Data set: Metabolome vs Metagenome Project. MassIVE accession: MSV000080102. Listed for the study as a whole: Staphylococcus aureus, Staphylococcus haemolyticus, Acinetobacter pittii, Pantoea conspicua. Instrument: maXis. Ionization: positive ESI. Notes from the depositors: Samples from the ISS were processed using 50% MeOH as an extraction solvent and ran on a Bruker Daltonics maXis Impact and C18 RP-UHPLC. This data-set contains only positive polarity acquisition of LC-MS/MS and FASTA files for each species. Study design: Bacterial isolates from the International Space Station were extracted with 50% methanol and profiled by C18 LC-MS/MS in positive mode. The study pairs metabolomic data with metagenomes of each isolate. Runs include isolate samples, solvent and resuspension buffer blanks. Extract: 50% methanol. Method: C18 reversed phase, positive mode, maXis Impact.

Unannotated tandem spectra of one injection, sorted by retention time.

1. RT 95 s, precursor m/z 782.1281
623.030 <3%> 622.026 <15%> 610.440 <1%> 539.999 <1%> 537.247 <1%> 286.144 <2%>
231.100 <1%> 226.128 <1%> 162.111 <5%> 161.109 <19%> 145.084 <9%> 144.081 <100%>
132.922 <1%> 104.000 <1%>

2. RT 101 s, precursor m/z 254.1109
252.039 <21%> 236.946 <20%> 235.938 <25%> 234.952 <100%> 216.939 <28%> 198.930 <27%>
189.108 <31%> 171.099 <28%> 136.075 <22%> 123.070 <22%> 121.081 <18%> 110.068 <26%>
91.056 <26%> 84.082 <32%>

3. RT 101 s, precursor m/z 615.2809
615.277 <20%> 369.175 <16%> 351.167 <11%> 286.138 <8%> 249.108 <12%> 248.112 <21%>
247.111 <100%> 240.133 <11%> 222.124 <13%> 209.094 <11%> 200.141 <8%> 195.112 <8%>
150.056 <11%> 129.103 <20%>

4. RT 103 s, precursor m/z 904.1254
738.109 <4%> 733.342 <4%> 646.010 <5%> 645.009 <16%> 644.009 <87%> 641.271 <4%>
621.290 <4%> 490.553 <4%> 362.136 <4%> 325.905 <4%> 284.108 <9%> 283.105 <100%>
163.104 <4%> 155.078 <5%>

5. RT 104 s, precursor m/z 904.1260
705.971 <5%> 645.008 <12%> 644.115 <5%> 644.010 <100%> 627.114 <4%> 621.292 <5%>
601.081 <4%> 548.155 <5%> 531.565 <4%> 382.098 <4%> 328.019 <4%> 289.855 <4%>
284.106 <15%> 283.106 <90%>

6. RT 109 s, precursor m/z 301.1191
301.119 <100%> 289.104 <16%> 285.103 <15%> 283.111 <14%> 261.119 <14%> 257.121 <12%>
253.083 <18%> 236.082 <12%> 197.127 <26%> 179.118 <14%> 144.066 <13%> 136.078 <18%>
133.062 <12%> 98.061 <14%>

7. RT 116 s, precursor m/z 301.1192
301.118 <100%> 261.123 <25%> 203.067 <15%> 185.057 <23%> 185.016 <14%> 183.077 <12%>
167.046 <14%> 136.076 <78%> 130.102 <13%> 130.070 <14%> 117.001 <19%> 107.050 <30%>
105.069 <20%> 98.058 <23%>

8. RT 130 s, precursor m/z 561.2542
406.162 <15%> 405.165 <49%> 388.146 <27%> 387.154 <74%> 362.159 <60%> 344.149 <43%>
267.085 <12%> 250.075 <12%> 249.076 <100%> 240.070 <12%> 231.065 <93%> 214.057 <13%>
213.054 <52%> 129.101 <13%>

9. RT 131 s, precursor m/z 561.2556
405.164 <34%> 404.167 <8%> 388.145 <17%> 387.153 <41%> 370.133 <8%> 362.158 <36%>
344.147 <40%> 267.087 <11%> 250.075 <16%> 249.076 <100%> 240.073 <10%> 231.064 <55%>
221.079 <8%> 213.054 <40%>

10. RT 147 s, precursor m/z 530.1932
528.269 <19%> 228.082 <23%> 210.074 <31%> 204.083 <35%> 186.072 <31%> 169.094 <22%>
168.063 <91%> 144.063 <21%> 138.052 <98%> 136.059 <21%> 129.101 <19%> 126.052 <100%>
108.043 <21%> 86.095 <24%>

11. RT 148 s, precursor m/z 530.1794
528.251 <12%> 318.103 <23%> 228.076 <14%> 210.068 <22%> 204.076 <19%> 186.068 <15%>
171.067 <10%> 168.058 <72%> 150.048 <16%> 144.059 <13%> 138.049 <58%> 126.050 <100%>
108.040 <17%> 84.042 <11%>

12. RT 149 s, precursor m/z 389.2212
215.129 <11%> 188.138 <14%> 187.135 <100%> 185.156 <7%> 175.101 <9%> 147.107 <7%>
143.113 <8%> 142.116 <9%> 129.097 <9%> 127.080 <6%> 120.075 <10%> 112.081 <7%>
101.066 <16%> 86.092 <11%>

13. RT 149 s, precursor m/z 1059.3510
838.266 <5%> 522.175 <5%> 521.173 <24%> 336.114 <7%> 319.107 <11%> 318.104 <100%>
229.077 <5%> 228.077 <31%> 210.066 <10%> 204.079 <9%> 169.061 <4%> 168.059 <34%>
138.050 <10%> 126.049 <13%>

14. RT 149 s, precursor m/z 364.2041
212.100 <29%> 211.101 <37%> 173.081 <18%> 141.097 <91%> 130.044 <25%> 129.096 <100%>
127.078 <23%> 120.077 <42%> 115.084 <22%> 113.029 <18%> 112.082 <20%> 110.067 <20%>
86.092 <26%> 84.077 <69%>

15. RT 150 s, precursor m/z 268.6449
240.120 <15%> 224.071 <15%> 222.154 <18%> 181.088 <27%> 164.113 <15%> 154.077 <17%>
134.098 <18%> 130.100 <17%> 129.096 <100%> 129.065 <15%> 120.076 <55%> 110.064 <19%>
86.094 <19%> 84.077 <98%>

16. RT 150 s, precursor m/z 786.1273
786.123 <4%> 535.098 <6%> 440.085 <20%> 439.081 <100%> 421.073 <5%> 396.078 <4%>
359.119 <14%> 349.056 <12%> 348.054 <83%> 250.082 <9%> 243.074 <6%> 136.056 <88%>
129.098 <5%> 126.050 <6%>

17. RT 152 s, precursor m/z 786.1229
441.082 <7%> 440.079 <22%> 439.078 <100%> 428.013 <4%> 421.071 <5%> 396.074 <5%>
359.114 <12%> 349.054 <14%> 348.052 <80%> 250.080 <11%> 243.074 <4%> 178.063 <6%>
137.056 <7%> 136.055 <86%>

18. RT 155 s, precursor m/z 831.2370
655.184 <5%> 654.183 <16%> 517.143 <9%> 472.125 <6%> 388.114 <4%> 343.094 <6%>
298.092 <6%> 297.090 <30%> 295.075 <23%> 241.069 <4%> 179.063 <10%> 178.061 <100%>
138.046 <4%> 120.037 <17%>

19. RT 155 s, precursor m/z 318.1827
189.066 <9%> 188.059 <17%> 160.107 <12%> 159.103 <100%> 159.082 <13%> 146.051 <15%>
142.054 <9%> 132.035 <8%> 130.056 <7%> 129.092 <12%> 120.073 <17%> 114.085 <27%>
110.064 <12%> 86.092 <7%>

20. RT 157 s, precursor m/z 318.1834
212.094 <22%> 195.100 <23%> 188.060 <30%> 169.067 <21%> 159.102 <100%> 159.050 <19%>
157.065 <25%> 146.050 <22%> 129.094 <48%> 114.084 <20%> 110.065 <42%> 105.064 <21%>
91.053 <22%> 86.092 <24%>

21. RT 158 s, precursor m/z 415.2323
295.078 <74%> 282.166 <29%> 221.093 <39%> 215.127 <32%> 201.114 <85%> 183.104 <87%>
178.064 <50%> 176.074 <33%> 173.119 <77%> 159.104 <53%> 129.095 <38%> 116.064 <100%>
110.066 <51%> 86.092 <31%>

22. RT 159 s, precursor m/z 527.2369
397.181 <48%> 249.120 <36%> 244.116 <37%> 240.122 <39%> 226.106 <39%> 189.078 <41%>
171.068 <36%> 155.075 <41%> 136.056 <46%> 129.095 <100%> 127.079 <55%> 122.066 <54%>
115.081 <42%> 110.066 <46%>

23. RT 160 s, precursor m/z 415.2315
301.026 <13%> 282.166 <24%> 226.103 <13%> 215.126 <18%> 201.113 <41%> 183.102 <42%>
173.119 <52%> 159.104 <57%> 129.095 <30%> 116.065 <100%> 115.082 <19%> 110.065 <17%>
102.050 <20%> 86.091 <38%>

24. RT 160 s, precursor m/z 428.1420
299.110 <100%> 226.105 <22%> 209.079 <24%> 166.063 <49%> 155.074 <28%> 152.062 <30%>
134.053 <28%> 132.059 <28%> 129.094 <82%> 120.076 <27%> 116.064 <27%> 110.065 <29%>
86.091 <26%> 84.076 <36%>

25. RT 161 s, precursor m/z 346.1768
247.114 <46%> 222.069 <37%> 201.113 <100%> 195.084 <38%> 187.096 <40%> 156.070 <33%>
129.096 <46%> 124.067 <52%> 120.077 <47%> 116.065 <98%> 110.064 <50%> 87.095 <46%>
84.076 <47%> 84.042 <44%>

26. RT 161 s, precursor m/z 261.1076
261.107 <6%> 215.106 <9%> 187.111 <11%> 170.087 <23%> 170.059 <34%> 160.102 <17%>
131.060 <12%> 130.057 <9%> 121.077 <9%> 120.074 <100%> 116.063 <7%> 103.048 <19%>
91.049 <14%> 86.056 <6%>

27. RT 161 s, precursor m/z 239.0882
222.084 <8%> 221.079 <31%> 203.070 <18%> 194.090 <10%> 193.085 <49%> 179.069 <10%>
175.111 <7%> 175.076 <17%> 161.061 <14%> 151.078 <16%> 148.087 <22%> 147.083 <100%>
134.086 <17%> 133.068 <47%>

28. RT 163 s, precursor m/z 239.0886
221.079 <51%> 203.068 <15%> 194.089 <6%> 193.086 <41%> 175.112 <20%> 175.077 <17%>
161.062 <12%> 151.076 <9%> 148.086 <16%> 147.083 <100%> 134.085 <9%> 133.068 <50%>
119.055 <7%> 106.059 <8%>

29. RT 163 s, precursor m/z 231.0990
184.086 <35%> 183.081 <100%> 169.073 <15%> 168.069 <52%> 159.091 <17%> 158.088 <87%>
156.071 <25%> 146.051 <11%> 144.067 <25%> 143.065 <64%> 142.056 <15%> 130.058 <27%>
118.059 <22%> 115.048 <16%>

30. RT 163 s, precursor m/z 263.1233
189.096 <9%> 187.117 <7%> 166.079 <8%> 160.062 <8%> 130.084 <7%> 130.056 <8%>
129.098 <9%> 121.080 <11%> 121.067 <9%> 120.073 <100%> 119.066 <8%> 116.065 <22%>
111.067 <10%> 103.046 <19%>
